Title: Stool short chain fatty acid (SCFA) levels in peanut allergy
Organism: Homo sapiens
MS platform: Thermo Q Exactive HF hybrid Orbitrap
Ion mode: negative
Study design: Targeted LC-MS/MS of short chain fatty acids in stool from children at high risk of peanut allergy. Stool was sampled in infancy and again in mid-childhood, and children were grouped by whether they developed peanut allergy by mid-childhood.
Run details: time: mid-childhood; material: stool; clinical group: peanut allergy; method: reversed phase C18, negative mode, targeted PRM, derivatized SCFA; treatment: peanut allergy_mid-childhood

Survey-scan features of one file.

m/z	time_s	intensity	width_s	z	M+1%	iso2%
431.8563	268	8.7e3	5	-	-	-
226.1100	268	7.8e3	2	-	-	-
373.9049	268	1.0e4	6	-	-	-
376.9035	268	1.0e4	4	-	-	-
405.8760	268	9.7e3	8	-	-	-
416.8464	268	9.6e3	1	-	-	-
311.8515	268	8.7e3	1	-	-	-
223.9174	268	8.1e3	1	-	-	-
355.8606	268	8.0e3	3	-	-	-
317.9217	268	7.0e3	2	-	-	-
265.0303	269	1.8e4	62	-	-	-
164.8350	269	1.1e4	39	-	-	-
186.9113	269	9.6e3	48	-	-	-
158.8918	269	7.6e3	9	-	-	-
226.8998	269	1.3e4	16	-	-	-
341.9053	269	1.1e4	38	-	-	-
267.9234	269	1.0e4	45	-	-	-
168.9469	269	8.4e3	3	-	-	-
327.0008	269	7.5e3	3	-	-	-
319.9833	269	8.2e3	6	-	-	-
253.8602	269	7.3e3	3	-	-	-
176.8163	269	1.0e4	3	-	-	-
387.8755	269	9.4e3	19	-	-	-
319.8886	269	8.7e3	15	-	-	-
251.8632	269	8.5e3	4	-	-	-
385.8796	269	7.3e3	2	-	-	-
193.9314	270	8.7e3	7	-	-	-
340.8767	270	7.2e3	2	-	-	-
384.8747	270	1.0e4	2	-	-	-
269.0487	270	8.5e3	4	-	-	-
308.9116	270	8.4e3	2	-	-	-
393.8493	270	7.2e3	4	-	-	-
216.8702	270	6.9e3	2	-	-	-
289.0235	270	1.3e4	3	-	-	-
398.8862	270	1.0e4	28	-	-	-
364.8775	270	9.9e3	5	-	-	-
281.8545	270	9.6e3	3	-	-	-
284.9157	270	9.2e3	10	-	-	-
333.9149	270	8.6e3	2	-	-	-
175.0601	270	8.0e3	4	-	-	-
191.9305	270	7.9e3	4	-	-	-
329.8381	270	7.4e3	2	-	-	-
370.8863	270	2.5e4	65	-	-	-
199.9389	270	2.4e4	85	-	-	-
458.8615	270	1.0e4	8	-	-	-
460.8567	270	9.2e3	1	-	-	-
156.9865	270	7.4e3	2	-	-	-
217.0711	270	6.8e3	2	-	-	-
214.8832	271	9.2e3	2	-	-	-
189.0292	271	7.9e3	3	-	-	-
226.0691	271	9.3e3	12	-	-	-
151.0389	271	9.1e3	4	-	-	-
269.8448	271	7.8e3	3	-	-	-
215.0667	271	7.7e3	4	-	-	-
218.9697	271	7.5e3	4	-	-	-
237.0623	271	7.4e3	3	-	-	-
308.0998	271	1.1e4	3	-	-	-
178.8778	272	8.3e3	3	-	-	-
207.9832	272	7.6e3	7	-	-	-
183.0265	272	1.7e4	57	-	-	-
287.9157	272	7.2e3	5	-	-	-
175.0601	272	1.1e4	43	-	-	-
385.8796	272	7.6e3	2	-	-	-
257.0486	272	7.0e3	4	-	-	-
235.9893	272	1.4e4	17	-	-	-
168.9468	272	9.9e3	4	-	-	-
198.9851	272	6.3e3	2	-	-	-
320.0997	273	2.4e4	8	-	-	-
218.9817	273	2.4e4	64	-	-	-
464.8687	273	8.3e3	4	-	-	-
384.8622	273	7.4e3	2	-	-	-
199.0967	273	8.2e3	5	-	-	-
342.9472	273	8.1e3	3	-	-	-
214.8832	273	7.6e3	3	-	-	-
162.9072	273	6.8e3	4	-	-	-
463.8956	273	6.4e3	1	-	-	-
438.2290	273	1.6e4	3	-	-	-
240.8865	273	8.1e3	6	-	-	-
271.9069	273	7.3e3	3	-	-	-
355.8607	273	6.8e3	2	-	-	-
319.9833	274	8.0e3	3	-	-	-
426.8066	274	7.4e3	3	-	-	-
293.0608	274	1.7e4	4	-	-	-
226.9000	274	1.0e4	4	-	-	-
333.0177	274	9.2e3	3	-	-	-
405.8761	274	8.2e3	4	-	-	-
191.9310	274	8.0e3	3	-	-	-
210.9829	275	9.7e3	73	-	-	-
208.9825	275	8.9e3	10	-	-	-
202.9602	275	8.0e3	16	-	-	-
216.8689	275	7.7e3	3	-	-	-
151.0389	275	6.9e3	2	-	-	-
470.2517	275	2.5e4	3	-	-	-
322.1517	275	9.6e3	2	-	-	-
239.9345	275	8.9e3	15	-	-	-
199.0017	275	8.6e3	4	-	-	-
242.8745	275	8.6e3	10	-	-	-
384.8621	275	8.0e3	2	-	-	-
283.9466	275	7.9e3	3	-	-	-
254.9053	275	6.9e3	4	-	-	-
314.9237	275	6.6e3	3	-	-	-
314.8734	275	6.4e3	3	-	-	-
392.8461	276	1.0e4	12	-	-	-
152.8825	276	9.6e3	2	-	-	-
333.8772	276	9.4e3	19	-	-	-
332.9158	276	8.2e3	4	-	-	-
352.1624	276	1.3e4	3	-	-	-
243.9556	276	1.2e4	55	-	-	-
184.8963	276	7.7e3	4	-	-	-
393.8492	276	7.6e3	1	-	-	-
171.9400	276	1.3e4	86	-	-	-
282.9533	276	1.0e4	23	-	-	-
164.8945	277	9.5e3	5	-	-	-
224.9026	277	8.2e3	4	-	-	-
219.9306	277	7.3e3	3	-	-	-
250.9152	277	9.2e3	11	-	-	-
269.9059	277	8.9e3	6	-	-	-
460.8568	277	8.3e3	9	-	-	-
215.0667	277	7.6e3	4	-	-	-
251.8632	277	6.8e3	2	-	-	-
191.9305	277	8.9e3	3	-	-	-
367.9062	277	8.8e3	4	-	-	-
281.8545	277	8.6e3	6	-	-	-
189.0760	277	7.4e3	4	-	-	-
185.0268	277	2.3e4	4	-	-	-
164.0343	277	8.5e3	3	-	-	-
168.9466	277	7.9e3	6	-	-	-
199.0967	277	7.6e3	2	-	-	-
231.0870	277	6.7e3	3	-	-	-
174.9136	278	1.8e4	15	-	-	-
237.9556	278	1.0e4	5	-	-	-
320.8707	278	9.8e3	8	-	-	-
470.8859	278	8.4e3	11	-	-	-
222.9189	278	9.0e3	4	-	-	-
204.9659	278	8.9e3	8	-	-	-
165.9296	278	7.9e3	4	-	-	-
312.9350	278	7.3e3	2	-	-	-
172.8293	278	7.1e3	4	-	-	-
319.9833	278	6.2e3	1	-	-	-
177.9046	278	1.1e4	23	-	-	-
226.8998	278	9.9e3	2	-	-	-
162.9072	278	9.0e3	3	-	-	-
240.8865	278	7.6e3	2	-	-	-
168.8352	279	9.6e3	46	-	-	-
235.9917	279	8.1e3	6	-	-	-
189.0292	279	7.9e3	3	-	-	-
417.9247	279	8.5e3	6	-	-	-
333.9149	279	8.4e3	7	-	-	-
227.0919	279	7.3e3	3	-	-	-
161.0445	279	7.1e3	2	-	-	-
282.8796	279	8.6e3	4	-	-	-
317.9217	279	7.3e3	2	-	-	-
384.8933	280	1.0e4	50	-	-	-
288.9144	280	9.6e3	9	-	-	-
306.8771	280	9.8e3	7	-	-	-
342.0940	280	9.2e3	3	-	-	-
355.8604	280	9.0e3	2	-	-	-
312.8753	280	8.2e3	3	-	-	-
207.8772	280	7.4e3	6	-	-	-
364.8775	280	8.0e3	5	-	-	-
152.8825	280	7.8e3	2	-	-	-
355.8933	280	9.5e3	3	-	-	-
226.8997	280	9.1e3	5	-	-	-
214.8832	280	7.9e3	2	-	-	-
246.9230	280	7.8e3	2	-	-	-
332.9158	280	7.3e3	4	-	-	-
173.0445	280	7.0e3	4	-	-	-
162.9072	281	8.1e3	5	-	-	-
213.8869	281	6.9e3	2	-	-	-
327.8591	281	8.5e3	2	-	-	-
158.8919	281	9.0e3	7	-	-	-
247.8897	281	7.3e3	3	-	-	-
159.1015	281	1.1e4	23	-	-	-
289.8900	281	9.6e3	5	-	-	-
199.0967	281	7.5e3	2	-	-	-
458.8614	281	7.3e3	6	-	-	-
191.9306	281	7.2e3	4	-	-	-
220.8705	281	6.2e3	3	-	-	-
174.9973	282	1.0e4	6	-	-	-
391.8965	282	8.9e3	7	-	-	-
284.9061	282	8.9e3	12	-	-	-
259.9091	282	8.5e3	19	-	-	-
281.8544	282	7.8e3	2	-	-	-
423.8424	282	8.4e3	3	-	-	-
222.9188	282	8.1e3	3	-	-	-
166.9602	282	7.5e3	3	-	-	-
254.0778	282	7.4e3	2	-	-	-
373.9048	282	8.9e3	13	-	-	-
386.8619	282	8.6e3	7	-	-	-
460.8567	282	9.2e3	4	-	-	-
258.8917	282	9.1e3	9	-	-	-
231.8707	282	8.0e3	2	-	-	-
290.0739	282	6.3e3	1	-	-	-
181.1534	283	1.2e4	3	-	-	-
377.8436	283	9.0e3	3	-	-	-
463.8956	283	8.0e3	8	-	-	-
266.9942	283	1.0e4	12	-	-	-
314.0740	283	1.0e4	3	-	-	-
283.9466	283	7.5e3	4	-	-	-
255.9504	283	6.6e3	2	-	-	-
273.0474	283	1.7e4	4	-	-	-
317.0926	283	1.2e4	4	-	-	-
213.0373	283	7.5e3	2	-	-	-
193.9313	283	7.5e3	4	-	-	-
237.9556	283	6.8e3	4	-	-	-
187.9105	284	1.1e4	26	-	-	-
168.9473	284	8.3e3	5	-	-	-
150.8855	284	7.3e3	3	-	-	-
445.8540	284	7.3e3	4	-	-	-
278.0391	284	1.0e4	3	-	-	-
284.9156	284	9.3e3	4	-	-	-
165.9295	284	8.8e3	3	-	-	-
245.1026	284	8.1e3	5	-	-	-
456.8782	284	7.9e3	2	-	-	-
247.8897	284	7.8e3	2	-	-	-
152.8825	284	7.8e3	6	-	-	-
187.9409	284	7.4e3	3	-	-	-
255.8608	284	6.4e3	3	-	-	-
246.0282	284	1.1e4	3	-	-	-
236.9117	284	8.9e3	5	-	-	-
355.8931	285	8.5e3	4	-	-	-
226.8994	285	8.9e3	9	-	-	-
231.8532	285	7.5e3	2	-	-	-
235.9904	285	1.2e4	10	-	-	-
249.9183	286	1.3e4	80	-	-	-
207.9837	286	6.8e3	5	-	-	-
199.0016	286	9.4e3	3	-	-	-
257.0486	286	9.5e3	23	-	-	-
282.8796	286	9.3e3	4	-	-	-
314.9237	286	8.2e3	7	-	-	-
312.8753	286	8.0e3	18	-	-	-
312.9350	286	7.0e3	1	-	-	-
198.8846	286	9.9e3	4	-	-	-
273.0978	286	7.1e3	3	-	-	-
215.0666	286	6.5e3	3	-	-	-
178.8778	286	6.5e3	5	-	-	-
208.9825	287	7.2e3	7	-	-	-
221.8418	287	6.8e3	2	-	-	-
161.8929	287	7.5e3	2	-	-	-
284.9061	287	9.6e3	6	-	-	-
231.0869	287	8.0e3	11	-	-	-
204.9659	287	7.1e3	3	-	-	-
312.8844	287	1.2e4	37	-	-	-
246.9230	287	9.6e3	6	-	-	-
405.8760	287	9.4e3	11	-	-	-
301.9341	287	8.3e3	13	-	-	-
168.9474	287	8.2e3	8	-	-	-
417.9247	287	8.0e3	11	-	-	-
306.8771	288	9.6e3	6	-	-	-
159.9808	288	7.7e3	3	-	-	-
250.9152	288	9.1e3	9	-	-	-
365.8487	288	6.9e3	5	-	-	-
227.0919	288	7.6e3	4	-	-	-
400.9090	288	7.2e3	3	-	-	-
287.0631	289	1.5e4	4	-	-	-
384.8746	289	9.8e3	35	-	-	-
292.0549	289	8.6e3	2	-	-	-
237.9556	289	8.4e3	6	-	-	-
244.9849	289	8.1e3	4	-	-	-
332.9158	289	7.7e3	9	-	-	-
198.9218	289	6.2e3	3	-	-	-
180.9289	289	1.2e4	33	-	-	-
333.9148	289	8.8e3	19	-	-	-
151.0389	289	8.4e3	8	-	-	-
183.9135	289	7.3e3	4	-	-	-
350.9235	289	6.7e3	9	-	-	-
252.8829	289	8.2e3	7	-	-	-
260.0441	289	8.0e3	2	-	-	-
165.8933	289	6.9e3	5	-	-	-
213.0220	289	2.5e4	46	-	-	-
333.8772	289	9.2e3	2	-	-	-
314.9237	289	7.7e3	5	-	-	-
392.8460	290	8.6e3	3	-	-	-
364.1260	290	1.0e4	3	-	-	-
195.9062	290	8.0e3	8	-	-	-
324.9422	290	6.6e3	2	-	-	-
251.1145	290	1.1e4	2	-	-	-
239.8962	290	8.2e3	6	-	-	-
164.0342	290	7.5e3	2	-	-	-
387.8756	290	7.2e3	13	-	-	-
207.8773	290	7.2e3	13	-	-	-
243.0869	290	6.3e3	2	-	-	-
319.8887	290	8.0e3	10	-	-	-
273.0977	290	7.7e3	2	-	-	-
277.9061	290	7.4e3	2	-	-	-
178.8778	290	7.3e3	2	-	-	-
174.9330	290	7.2e3	3	-	-	-
247.8897	291	9.6e3	13	-	-	-
222.9188	291	8.7e3	15	-	-	-
286.9118	291	7.1e3	4	-	-	-
166.9602	291	6.5e3	4	-	-	-
152.8825	291	1.0e4	2	-	-	-
308.9116	291	8.7e3	7	-	-	-
315.1094	291	8.8e3	2	-	-	-
317.9216	291	8.0e3	7	-	-	-
158.8918	291	7.7e3	7	-	-	-
150.9457	292	1.5e4	122	-	-	-
196.8842	292	9.1e3	24	-	-	-
284.9156	292	8.3e3	16	-	-	-
172.8292	292	7.4e3	4	-	-	-
462.8787	292	7.1e3	5	-	-	-
251.9015	292	6.5e3	3	-	-	-
281.8545	292	7.4e3	11	-	-	-
254.9053	293	9.1e3	31	-	-	-
282.8796	293	8.0e3	14	-	-	-
184.8949	293	6.7e3	4	-	-	-
320.8707	293	7.5e3	8	-	-	-
161.8930	293	7.1e3	3	-	-	-
460.8567	293	7.6e3	6	-	-	-
227.0919	293	7.3e3	3	-	-	-
433.8363	294	8.0e3	16	-	-	-
420.8595	294	7.9e3	4	-	-	-
269.9058	294	6.8e3	8	-	-	-
239.9345	294	7.6e3	7	-	-	-
237.9555	294	7.2e3	4	-	-	-
219.9305	294	6.3e3	4	-	-	-
470.8857	294	8.3e3	5	-	-	-
289.8899	295	6.6e3	4	-	-	-
271.9069	295	8.4e3	20	-	-	-
159.9808	295	7.5e3	4	-	-	-
256.9203	295	7.1e3	3	-	-	-
423.8422	295	1.0e4	2	-	-	-
281.0888	295	9.7e3	3	-	-	-
214.8832	295	7.2e3	4	-	-	-
226.8994	295	7.2e3	8	-	-	-
337.1152	296	9.1e3	2	-	-	-
252.8827	296	6.8e3	2	-	-	-
199.0967	296	6.3e3	3	-	-	-
405.8760	296	8.1e3	3	-	-	-
183.9136	296	7.3e3	10	-	-	-
365.8487	296	6.6e3	3	-	-	-
242.8744	296	7.2e3	2	-	-	-
301.9054	296	6.7e3	3	-	-	-
246.9229	296	7.7e3	6	-	-	-
196.8938	297	8.6e3	8	-	-	-
266.9942	297	7.6e3	8	-	-	-
324.9422	297	7.1e3	3	-	-	-
191.9306	297	6.5e3	3	-	-	-
367.9061	297	6.5e3	5	-	-	-
198.8848	297	9.3e3	3	-	-	-
243.0869	297	6.6e3	2	-	-	-
168.9457	297	8.0e3	7	-	-	-
375.8432	297	7.5e3	6	-	-	-
460.8566	297	8.6e3	5	-	-	-
226.9001	297	8.0e3	6	-	-	-
152.8825	297	6.9e3	3	-	-	-
462.8786	298	9.3e3	6	-	-	-
306.8771	298	8.8e3	18	-	-	-
284.9061	298	8.0e3	7	-	-	-
198.9219	298	7.4e3	6	-	-	-
352.9118	298	7.2e3	2	-	-	-
327.8592	298	7.2e3	1	-	-	-
159.8589	298	7.0e3	4	-	-	-
162.9072	298	6.5e3	6	-	-	-
306.8583	298	8.6e3	18	-	-	-
217.1075	298	8.3e3	23	-	-	-
366.8744	298	7.5e3	4	-	-	-
215.0666	298	7.4e3	2	-	-	-
319.8887	298	6.7e3	3	-	-	-
317.9217	299	7.5e3	8	-	-	-
368.9190	299	7.2e3	13	-	-	-
452.8716	299	6.9e3	2	-	-	-
173.0445	299	6.3e3	2	-	-	-
187.9409	299	8.6e3	5	-	-	-
231.8707	299	6.6e3	3	-	-	-
410.8121	299	6.4e3	5	-	-	-
178.8778	299	7.8e3	7	-	-	-
174.9973	299	1.2e4	3	-	-	-
464.8687	299	1.1e4	28	-	-	-
171.0189	299	7.9e3	1	-	-	-
152.9243	300	9.3e3	8	-	-	-
168.9477	300	8.6e3	8	-	-	-
470.8857	300	8.2e3	13	-	-	-
184.8888	300	8.2e3	2	-	-	-
250.9152	300	8.1e3	14	-	-	-
184.8944	300	7.4e3	4	-	-	-
350.9233	300	7.2e3	3	-	-	-
364.8775	300	1.0e4	28	-	-	-
189.0759	300	9.9e3	26	-	-	-
323.9001	300	9.8e3	14	-	-	-
214.8832	300	7.4e3	9	-	-	-
245.8926	300	6.6e3	4	-	-	-
174.9139	300	1.8e4	16	-	-	-
384.8621	300	9.7e3	21	-	-	-
163.9403	300	9.7e3	15	-	-	-
299.8408	300	8.0e3	12	-	-	-
417.9247	300	7.5e3	8	-	-	-
273.9231	300	7.2e3	4	-	-	-
224.9025	300	6.6e3	3	-	-	-
166.9602	301	8.3e3	4	-	-	-
239.9345	301	6.8e3	8	-	-	-
333.8771	301	7.1e3	12	-	-	-
240.8865	301	6.4e3	7	-	-	-
282.9532	301	9.5e3	11	-	-	-
177.9046	301	8.9e3	13	-	-	-
191.9302	301	6.3e3	2	-	-	-
357.0815	301	9.8e3	4	-	-	-
428.0918	302	1.2e4	5	-	-	-
314.8733	302	6.6e3	3	-	-	-
350.0757	302	1.7e4	6	-	-	-
